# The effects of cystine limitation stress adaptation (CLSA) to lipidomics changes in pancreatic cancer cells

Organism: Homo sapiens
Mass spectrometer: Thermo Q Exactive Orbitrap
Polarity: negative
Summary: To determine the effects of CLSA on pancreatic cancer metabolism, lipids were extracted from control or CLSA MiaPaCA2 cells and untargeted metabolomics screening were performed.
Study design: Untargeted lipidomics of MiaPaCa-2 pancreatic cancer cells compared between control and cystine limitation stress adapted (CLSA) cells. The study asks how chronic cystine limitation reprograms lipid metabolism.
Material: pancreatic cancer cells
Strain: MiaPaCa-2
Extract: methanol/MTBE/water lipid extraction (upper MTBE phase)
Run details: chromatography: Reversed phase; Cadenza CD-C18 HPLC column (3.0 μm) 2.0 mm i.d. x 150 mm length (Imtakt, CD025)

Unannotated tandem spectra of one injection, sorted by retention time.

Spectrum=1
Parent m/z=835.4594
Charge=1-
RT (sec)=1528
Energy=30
61.988 / 1000
344.985 / 21
359.295 / 25
386.103 / 21

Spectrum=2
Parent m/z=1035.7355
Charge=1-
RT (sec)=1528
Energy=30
74.877 / 757
83.014 / 947
251.232 / 902
291.873 / 907
294.049 / 805
359.783 / 912
630.291 / 1000

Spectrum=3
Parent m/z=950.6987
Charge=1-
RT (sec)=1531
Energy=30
68.996 / 164
112.987 / 1000

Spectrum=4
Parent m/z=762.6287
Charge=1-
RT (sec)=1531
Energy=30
68.996 / 497
112.987 / 1000
209.819 / 35
230.112 / 30
282.250 / 34
310.384 / 34
332.294 / 30
362.030 / 35
385.265 / 40
386.922 / 36
397.455 / 33
432.351 / 33
511.044 / 41
706.438 / 37

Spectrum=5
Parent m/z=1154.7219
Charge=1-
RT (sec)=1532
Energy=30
89.025 / 57
101.025 / 67
112.987 / 1000
113.026 / 65
119.036 / 24
161.046 / 22
648.632 / 21
814.650 / 27

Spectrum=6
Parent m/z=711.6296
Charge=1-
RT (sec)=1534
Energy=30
61.988 / 1000
67.003 / 31
101.920 / 23
130.122 / 27
153.934 / 21
255.860 / 26
259.787 / 31
265.706 / 25
322.769 / 30
418.831 / 32
655.612 / 34

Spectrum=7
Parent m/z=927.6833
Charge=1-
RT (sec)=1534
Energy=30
70.102 / 24
78.959 / 23
112.987 / 1000
168.044 / 40
267.233 / 20
281.249 / 44
799.674 / 98

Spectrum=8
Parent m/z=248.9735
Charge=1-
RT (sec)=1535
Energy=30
103.921 / 16
112.987 / 72
123.947 / 12
248.973 / 1000

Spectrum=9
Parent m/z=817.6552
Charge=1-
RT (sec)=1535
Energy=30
59.055 / 44
89.881 / 54
153.980 / 50
155.092 / 53
163.175 / 47
182.023 / 101
241.278 / 54
300.306 / 47
336.370 / 52
363.259 / 54
481.771 / 53
485.509 / 54
524.918 / 62
817.656 / 1000

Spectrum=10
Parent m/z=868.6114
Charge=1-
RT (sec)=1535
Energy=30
106.061 / 25
106.122 / 23
140.013 / 29
253.217 / 592
281.249 / 1000
282.252 / 49
305.250 / 48
339.327 / 317
367.357 / 174
425.700 / 27
611.979 / 28
694.394 / 28
740.581 / 26
806.901 / 28

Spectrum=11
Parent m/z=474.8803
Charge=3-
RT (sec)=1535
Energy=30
121.417 / 846
126.719 / 822
177.250 / 857
183.534 / 915
300.733 / 892
350.987 / 978
441.478 / 839
441.698 / 839
490.566 / 998
495.457 / 824
570.695 / 906
1043.319 / 952
1150.287 / 928
1342.240 / 1000

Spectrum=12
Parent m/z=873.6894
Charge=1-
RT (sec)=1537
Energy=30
62.993 / 246
87.010 / 268
127.942 / 243
152.997 / 945
223.863 / 251
255.234 / 535
256.094 / 255
368.223 / 242
386.847 / 262
393.373 / 1000
394.378 / 542
416.864 / 256
436.695 / 251
444.353 / 276

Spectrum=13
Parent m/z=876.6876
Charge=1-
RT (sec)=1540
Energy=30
61.988 / 1000
168.044 / 29
402.712 / 23
799.673 / 67

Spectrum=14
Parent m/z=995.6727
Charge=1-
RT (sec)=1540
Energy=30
112.987 / 1000
180.974 / 31
799.675 / 115

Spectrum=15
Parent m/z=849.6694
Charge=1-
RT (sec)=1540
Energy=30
61.885 / 89
68.088 / 65
73.073 / 73
78.959 / 133
128.035 / 82
168.044 / 627
205.106 / 83
256.149 / 85
346.108 / 102
484.995 / 84
516.143 / 87
799.674 / 1000

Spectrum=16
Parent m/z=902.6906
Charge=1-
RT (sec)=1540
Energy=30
87.009 / 57
168.044 / 35
174.029 / 29
215.245 / 27
227.202 / 53
241.217 / 227
255.233 / 1000
281.247 / 36
292.313 / 28
379.358 / 426
393.374 / 167
604.434 / 38

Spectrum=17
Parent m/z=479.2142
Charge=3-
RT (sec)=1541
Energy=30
154.155 / 800
165.346 / 795
252.954 / 853
371.787 / 937
393.142 / 875
436.378 / 914
599.693 / 986
604.580 / 825
976.320 / 936
1021.929 / 948
1099.292 / 1000
1125.281 / 867
1161.135 / 873
1171.769 / 928

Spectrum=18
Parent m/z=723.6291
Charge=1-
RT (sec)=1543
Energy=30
61.988 / 1000
387.436 / 23
463.850 / 20

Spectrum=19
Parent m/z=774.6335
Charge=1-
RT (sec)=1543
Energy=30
68.996 / 421
75.035 / 35
112.987 / 1000
122.065 / 36
156.913 / 35
157.958 / 36
232.072 / 31
239.142 / 31
255.233 / 576
293.824 / 38
313.966 / 36
339.328 / 147
561.429 / 46
594.575 / 38

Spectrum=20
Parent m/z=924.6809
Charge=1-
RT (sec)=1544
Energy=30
68.996 / 83
112.987 / 1000
331.264 / 29
774.534 / 21

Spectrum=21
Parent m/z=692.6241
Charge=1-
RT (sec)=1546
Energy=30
55.072 / 725
58.950 / 771
138.948 / 798
261.750 / 796
372.010 / 1000
521.891 / 889
570.466 / 977

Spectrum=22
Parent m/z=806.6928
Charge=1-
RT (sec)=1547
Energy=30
78.072 / 462
87.009 / 709
102.989 / 540
145.052 / 1000
250.928 / 469
430.359 / 544
484.378 / 483
511.759 / 490
618.306 / 523
745.947 / 521

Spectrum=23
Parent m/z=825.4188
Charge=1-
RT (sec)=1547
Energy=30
61.988 / 1000

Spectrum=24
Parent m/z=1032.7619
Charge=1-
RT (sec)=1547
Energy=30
89.025 / 946
101.025 / 1000
113.026 / 503
119.036 / 146
131.036 / 88
143.036 / 307
161.047 / 163
179.057 / 272
346.220 / 79
466.778 / 81
609.649 / 74
662.648 / 440
794.098 / 84
920.230 / 84

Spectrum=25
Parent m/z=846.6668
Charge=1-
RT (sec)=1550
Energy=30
78.959 / 714
152.997 / 1000
190.934 / 139
232.287 / 157
255.233 / 782
270.803 / 153
341.949 / 139
367.359 / 823
368.362 / 145
417.372 / 147
542.012 / 146
591.600 / 142
801.581 / 150
825.887 / 156

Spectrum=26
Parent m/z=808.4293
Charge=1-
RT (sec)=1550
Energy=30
136.831 / 875
210.934 / 864
268.078 / 892
480.710 / 1000
601.287 / 986
611.208 / 813
635.550 / 856
646.886 / 870
654.426 / 824
663.849 / 814
684.864 / 931
789.081 / 879

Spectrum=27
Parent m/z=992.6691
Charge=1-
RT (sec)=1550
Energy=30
112.987 / 1000

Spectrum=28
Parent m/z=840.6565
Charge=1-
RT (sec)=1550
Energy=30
140.013 / 90
196.039 / 45
267.233 / 193
281.249 / 1000
282.253 / 52
295.265 / 55
379.359 / 312
393.374 / 50
772.646 / 23

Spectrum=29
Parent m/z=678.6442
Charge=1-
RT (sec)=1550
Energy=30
52.020 / 1000
65.050 / 959
106.960 / 823
117.023 / 864
196.868 / 734
213.925 / 769
227.839 / 866
251.097 / 994
373.948 / 933
389.020 / 858

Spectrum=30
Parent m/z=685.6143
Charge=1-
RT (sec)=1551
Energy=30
61.988 / 1000
369.346 / 23
544.630 / 20
549.626 / 21

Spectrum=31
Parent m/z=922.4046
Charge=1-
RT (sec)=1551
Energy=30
115.922 / 1000
129.900 / 44
145.839 / 41
158.976 / 402
208.219 / 47
227.778 / 51
265.052 / 46
340.955 / 43
478.830 / 45
614.417 / 47

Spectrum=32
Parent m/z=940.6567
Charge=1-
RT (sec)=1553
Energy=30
68.059 / 130
70.884 / 136
101.025 / 179
112.987 / 191
128.961 / 1000
129.057 / 127
152.997 / 168
347.059 / 141
367.359 / 214
538.550 / 136
650.787 / 164
789.007 / 151
894.626 / 159

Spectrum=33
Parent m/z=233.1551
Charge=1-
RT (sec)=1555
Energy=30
83.051 / 20
100.927 / 6
233.155 / 1000

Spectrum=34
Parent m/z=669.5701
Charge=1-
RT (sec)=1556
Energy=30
78.088 / 182
148.111 / 197
180.063 / 255
183.865 / 200
417.394 / 217
576.242 / 271
623.620 / 1000

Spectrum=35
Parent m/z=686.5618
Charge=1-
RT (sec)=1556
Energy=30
61.988 / 1000
69.089 / 23
70.101 / 86
77.898 / 21
160.855 / 21
180.191 / 23
218.107 / 22
286.937 / 23
298.951 / 23
301.341 / 26
442.139 / 22
669.927 / 22

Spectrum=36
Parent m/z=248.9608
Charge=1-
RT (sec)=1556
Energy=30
103.921 / 32
112.987 / 1000
154.975 / 39
228.990 / 30

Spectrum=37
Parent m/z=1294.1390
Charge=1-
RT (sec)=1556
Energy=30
113.044 / 569
209.890 / 575
228.780 / 1000
244.209 / 571
322.272 / 564
362.109 / 642
460.259 / 560
886.874 / 621

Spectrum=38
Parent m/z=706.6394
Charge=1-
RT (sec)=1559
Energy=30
61.947 / 694
118.974 / 621
147.057 / 648
495.926 / 688
660.632 / 1000

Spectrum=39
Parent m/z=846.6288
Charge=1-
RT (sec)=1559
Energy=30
78.959 / 278
152.997 / 478
188.170 / 59
209.978 / 69
245.153 / 59
255.233 / 839
257.204 / 65
367.359 / 1000
503.350 / 126
597.306 / 64
617.600 / 64
707.288 / 58
725.262 / 71
820.250 / 69

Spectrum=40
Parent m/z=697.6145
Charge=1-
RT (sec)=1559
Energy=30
61.988 / 1000

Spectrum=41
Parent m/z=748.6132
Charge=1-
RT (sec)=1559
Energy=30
68.996 / 303
70.922 / 30
112.987 / 1000
127.877 / 23
200.202 / 22
338.263 / 22
532.852 / 24
573.246 / 23
590.104 / 25
613.127 / 28
629.223 / 21
670.447 / 23

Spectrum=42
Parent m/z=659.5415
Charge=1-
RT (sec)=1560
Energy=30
52.012 / 878
54.949 / 793
99.012 / 876
266.205 / 877
290.818 / 801
327.266 / 975
396.208 / 933
440.444 / 979
467.031 / 894
579.359 / 906
592.921 / 1000
604.208 / 956
638.953 / 917

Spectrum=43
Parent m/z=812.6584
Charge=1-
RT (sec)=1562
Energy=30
105.004 / 24
108.878 / 22
158.103 / 20
227.942 / 25
281.249 / 1000
309.279 / 28
325.104 / 20
365.343 / 437
424.015 / 25
446.305 / 32
530.398 / 30
547.394 / 26
618.958 / 22

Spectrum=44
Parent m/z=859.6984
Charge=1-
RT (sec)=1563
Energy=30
64.977 / 75
69.908 / 437
78.959 / 335
168.044 / 878
220.751 / 73
260.190 / 89
280.718 / 79
381.852 / 87
397.247 / 90
502.456 / 78
799.674 / 1000

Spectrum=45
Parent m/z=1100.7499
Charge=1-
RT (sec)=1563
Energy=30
78.959 / 34
89.025 / 130
94.948 / 32
101.025 / 69
112.987 / 1000
113.026 / 48
228.184 / 45
229.030 / 29
243.048 / 47
247.287 / 32
525.576 / 31
662.651 / 49
753.705 / 35
798.477 / 31

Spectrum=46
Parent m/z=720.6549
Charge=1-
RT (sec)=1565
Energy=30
120.915 / 838
142.040 / 807
149.831 / 1000
227.826 / 931
230.028 / 936
342.811 / 855
397.915 / 984
464.383 / 968
486.795 / 983

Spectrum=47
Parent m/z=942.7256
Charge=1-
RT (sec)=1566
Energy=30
112.987 / 83
168.044 / 36
224.069 / 32
253.217 / 41
281.249 / 1000
282.252 / 47
365.343 / 21
393.374 / 521
394.378 / 44
419.391 / 28
618.453 / 27

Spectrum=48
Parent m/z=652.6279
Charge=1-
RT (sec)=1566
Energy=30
66.091 / 1000
91.873 / 833
107.969 / 909
225.188 / 873
245.103 / 950
285.219 / 824
354.809 / 988
378.904 / 802
387.361 / 848
412.654 / 972
476.054 / 892
484.729 / 873
515.043 / 845
643.944 / 884

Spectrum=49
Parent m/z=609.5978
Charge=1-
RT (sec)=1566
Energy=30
56.059 / 934
62.947 / 1000
66.063 / 954
82.029 / 951
222.884 / 998
344.218 / 947
379.001 / 981
426.490 / 906

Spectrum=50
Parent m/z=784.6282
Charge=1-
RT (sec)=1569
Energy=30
70.100 / 133
70.102 / 117
111.966 / 60
268.843 / 56
281.249 / 1000
285.058 / 57
309.280 / 80
337.312 / 227
365.343 / 115
377.401 / 58
416.880 / 56
647.513 / 69
657.125 / 76
661.172 / 67

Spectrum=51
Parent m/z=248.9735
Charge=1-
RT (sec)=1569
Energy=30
103.921 / 12
112.987 / 334
228.990 / 17
248.973 / 1000

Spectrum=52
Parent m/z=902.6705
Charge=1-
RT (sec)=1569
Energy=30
69.907 / 91
69.909 / 104
140.013 / 171
196.039 / 76
282.178 / 47
283.243 / 388
327.233 / 620
395.390 / 1000
530.872 / 48
560.097 / 47
628.141 / 59
645.567 / 48
739.853 / 58
886.781 / 48

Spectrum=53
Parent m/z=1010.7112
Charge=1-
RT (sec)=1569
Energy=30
112.987 / 1000
279.233 / 59
281.248 / 118

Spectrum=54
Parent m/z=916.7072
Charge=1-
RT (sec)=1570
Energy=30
112.987 / 183
168.044 / 66
224.070 / 24
227.202 / 157
255.233 / 1000
256.236 / 52
393.374 / 415
421.405 / 51

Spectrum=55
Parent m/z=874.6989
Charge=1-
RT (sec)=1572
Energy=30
78.959 / 384
122.986 / 26
168.044 / 1000
169.047 / 100
253.218 / 36
255.233 / 246
281.249 / 484
282.253 / 21
337.312 / 29
813.689 / 33
814.693 / 980
815.693 / 57

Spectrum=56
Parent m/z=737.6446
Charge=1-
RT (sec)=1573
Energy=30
61.988 / 1000
69.040 / 175
69.042 / 40
81.112 / 23
279.848 / 20
345.402 / 21
432.496 / 23
503.274 / 21
533.750 / 23
655.539 / 22

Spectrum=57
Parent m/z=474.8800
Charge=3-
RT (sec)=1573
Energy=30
98.444 / 778
142.243 / 773
161.948 / 799
190.330 / 876
214.308 / 824
227.566 / 976
265.198 / 831
293.562 / 760
433.854 / 815
851.721 / 878
1067.634 / 1000
1310.275 / 936
1317.166 / 993
1383.352 / 857

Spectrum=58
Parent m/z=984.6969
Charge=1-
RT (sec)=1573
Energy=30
83.896 / 22
87.042 / 24
107.888 / 25
111.878 / 22
112.121 / 22
112.987 / 1000
128.146 / 25
152.179 / 22
189.207 / 23
207.143 / 26
255.233 / 30
294.044 / 27
414.410 / 27
565.709 / 28

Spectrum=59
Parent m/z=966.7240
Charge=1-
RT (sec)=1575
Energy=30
78.959 / 28
168.044 / 24
255.233 / 25
259.243 / 111
267.233 / 130
281.250 / 25
303.233 / 1000
304.236 / 30
395.390 / 547
396.393 / 22
620.468 / 37
852.457 / 20

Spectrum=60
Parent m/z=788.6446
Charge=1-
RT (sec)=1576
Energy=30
68.996 / 326
112.987 / 1000
255.233 / 101
338.315 / 27
339.318 / 24
366.345 / 61

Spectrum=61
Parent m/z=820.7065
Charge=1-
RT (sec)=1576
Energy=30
82.095 / 40
87.009 / 1000
127.041 / 390
136.078 / 38
144.993 / 356
145.052 / 796
199.847 / 39
271.793 / 41
435.783 / 39
472.372 / 40
498.246 / 40
544.605 / 41
644.255 / 38
646.361 / 44

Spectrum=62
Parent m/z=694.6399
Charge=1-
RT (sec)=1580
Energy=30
59.995 / 169
71.003 / 170
108.074 / 174
202.835 / 177
227.739 / 214
237.223 / 359
312.386 / 182
392.390 / 1000
485.231 / 262

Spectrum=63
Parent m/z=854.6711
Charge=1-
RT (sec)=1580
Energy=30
140.013 / 45
196.039 / 31
281.249 / 1000
282.252 / 38
393.374 / 298

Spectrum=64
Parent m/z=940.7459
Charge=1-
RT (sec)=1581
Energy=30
112.987 / 54
227.202 / 39
255.233 / 514
267.233 / 1000
268.236 / 41
295.265 / 137
378.241 / 38

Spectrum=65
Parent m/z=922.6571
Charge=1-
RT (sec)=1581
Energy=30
140.013 / 31
281.249 / 1000
282.252 / 36
393.374 / 312

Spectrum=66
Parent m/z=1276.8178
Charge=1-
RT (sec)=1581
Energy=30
89.025 / 112
101.025 / 417
112.987 / 1000
113.026 / 175
143.036 / 410
161.046 / 355
179.057 / 207
221.067 / 501
222.000 / 103
243.049 / 398
288.940 / 113
356.421 / 113
384.938 / 105
1185.800 / 139

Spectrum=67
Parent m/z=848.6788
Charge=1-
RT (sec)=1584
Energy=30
64.019 / 82
90.100 / 79
123.909 / 111
155.819 / 93
173.046 / 98
183.211 / 81
202.255 / 90
220.867 / 88
233.045 / 94
254.218 / 99
255.233 / 1000
283.265 / 139
339.327 / 156
400.168 / 97

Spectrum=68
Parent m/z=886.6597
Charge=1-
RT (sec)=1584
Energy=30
61.988 / 278
78.959 / 278
89.053 / 138
97.041 / 129
104.994 / 140
106.957 / 137
152.997 / 703
166.151 / 116
168.044 / 120
281.249 / 300
381.374 / 1000
465.755 / 128
639.618 / 125
833.485 / 151

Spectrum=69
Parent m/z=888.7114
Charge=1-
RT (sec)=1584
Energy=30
61.988 / 41
211.751 / 21
241.217 / 23
255.233 / 1000
256.237 / 38
330.186 / 21
379.359 / 30
590.454 / 27
828.702 / 24

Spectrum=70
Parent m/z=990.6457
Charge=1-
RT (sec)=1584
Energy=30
112.987 / 45
245.751 / 23
248.147 / 23
281.249 / 1000
309.256 / 22
393.374 / 284
562.781 / 25
590.420 / 38
622.834 / 22
727.441 / 27
731.722 / 29
792.272 / 31
827.646 / 25
854.665 / 23

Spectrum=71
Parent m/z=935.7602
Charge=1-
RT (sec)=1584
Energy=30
131.152 / 937
196.997 / 848
314.015 / 833
451.524 / 849
466.538 / 895
877.732 / 1000

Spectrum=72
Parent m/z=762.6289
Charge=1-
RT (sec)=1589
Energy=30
68.996 / 286
112.987 / 1000

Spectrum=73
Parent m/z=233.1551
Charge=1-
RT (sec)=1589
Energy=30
83.051 / 17
233.155 / 1000

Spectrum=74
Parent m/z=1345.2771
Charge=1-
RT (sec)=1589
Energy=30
237.222 / 151
263.238 / 207
349.347 / 139
366.374 / 105
367.358 / 151
392.390 / 589
393.394 / 301
408.385 / 124
616.606 / 99
617.608 / 81
618.622 / 188
619.625 / 154
648.633 / 1000
649.636 / 878

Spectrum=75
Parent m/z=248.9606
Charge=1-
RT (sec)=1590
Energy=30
70.099 / 24
103.921 / 49
112.987 / 1000
228.990 / 51

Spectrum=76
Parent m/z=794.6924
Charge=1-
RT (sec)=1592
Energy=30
79.053 / 33
83.051 / 49
87.009 / 1000
127.041 / 438
133.913 / 36
144.993 / 434
145.052 / 891
277.708 / 37
324.836 / 41
339.987 / 36
566.982 / 38
610.043 / 49

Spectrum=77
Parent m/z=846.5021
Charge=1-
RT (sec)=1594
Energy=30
107.910 / 814
133.953 / 828
228.965 / 927
247.233 / 911
257.832 / 926
321.952 / 941
343.689 / 923
422.120 / 804
447.531 / 922
453.933 / 891
494.756 / 846
529.479 / 878
582.782 / 918
843.808 / 1000

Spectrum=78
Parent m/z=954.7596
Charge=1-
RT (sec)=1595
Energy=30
112.987 / 44
253.217 / 290
255.233 / 570
281.249 / 1000
282.252 / 34
283.264 / 100
605.656 / 27
607.220 / 25
617.346 / 26
633.396 / 33
762.750 / 25
857.828 / 27
892.788 / 27
900.722 / 25

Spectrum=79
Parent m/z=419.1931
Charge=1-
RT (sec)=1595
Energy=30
64.074 / 651
71.973 / 557
76.886 / 594
87.009 / 968
190.866 / 582
210.828 / 631
255.005 / 1000
259.118 / 849
294.831 / 620
347.096 / 585
419.194 / 832

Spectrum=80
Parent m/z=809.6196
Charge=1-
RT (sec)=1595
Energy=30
84.870 / 120
115.922 / 1000
116.922 / 104
158.976 / 162
228.023 / 141
318.308 / 122
457.921 / 116

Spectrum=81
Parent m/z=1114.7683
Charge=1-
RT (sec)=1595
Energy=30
77.905 / 41
89.025 / 41
101.025 / 67
112.987 / 1000
124.124 / 39
256.857 / 41
315.042 / 39
338.169 / 39
362.321 / 43
470.760 / 43
705.172 / 45
731.458 / 49
814.713 / 40
882.004 / 40

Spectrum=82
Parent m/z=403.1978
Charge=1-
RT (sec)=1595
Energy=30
68.996 / 812
87.009 / 839
97.067 / 759
99.046 / 673
112.987 / 686
164.862 / 587
257.042 / 582
259.000 / 573
278.986 / 946
291.111 / 546
298.993 / 1000
300.047 / 675
368.108 / 726
391.687 / 555

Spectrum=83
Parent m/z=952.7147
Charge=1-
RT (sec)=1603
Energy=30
68.996 / 28
112.987 / 1000
922.605 / 21

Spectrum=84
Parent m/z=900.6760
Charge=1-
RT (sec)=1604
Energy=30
78.959 / 293
96.971 / 43
152.997 / 554
245.902 / 20
281.249 / 384
393.374 / 415
395.390 / 1000
396.394 / 72
413.735 / 21
417.241 / 25
531.382 / 153
532.381 / 29
549.391 / 106
633.618 / 20

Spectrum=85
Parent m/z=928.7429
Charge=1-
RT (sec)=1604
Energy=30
255.233 / 1000
281.249 / 536
309.281 / 79
393.374 / 366
394.377 / 29
419.389 / 25
420.045 / 20
492.346 / 22
604.470 / 24

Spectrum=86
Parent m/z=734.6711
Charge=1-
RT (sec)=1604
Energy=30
61.057 / 834
63.938 / 787
69.905 / 780
92.001 / 931
107.953 / 869
180.143 / 822
326.823 / 845
395.863 / 815
534.276 / 1000

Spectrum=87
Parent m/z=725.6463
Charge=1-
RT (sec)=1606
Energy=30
57.932 / 156
61.988 / 1000
97.924 / 166
144.007 / 128
159.093 / 137
375.771 / 151
396.410 / 136
443.748 / 163
579.012 / 197
640.132 / 149
654.633 / 191

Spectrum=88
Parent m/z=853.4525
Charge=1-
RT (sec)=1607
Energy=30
61.988 / 1000
97.263 / 28

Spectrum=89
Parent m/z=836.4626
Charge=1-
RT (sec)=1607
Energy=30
95.068 / 808
161.953 / 812
426.783 / 853
464.540 / 884
530.839 / 840
571.271 / 829
583.577 / 948
700.403 / 1000
735.561 / 848
746.313 / 907
759.750 / 812

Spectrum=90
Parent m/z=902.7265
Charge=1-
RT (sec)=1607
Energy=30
255.233 / 1000
256.237 / 24
393.374 / 164
586.461 / 34
604.472 / 57

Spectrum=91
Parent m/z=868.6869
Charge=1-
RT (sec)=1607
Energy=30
140.013 / 69
187.060 / 21
196.038 / 22
267.233 / 31
281.249 / 1000
282.251 / 20
295.264 / 93
407.390 / 346
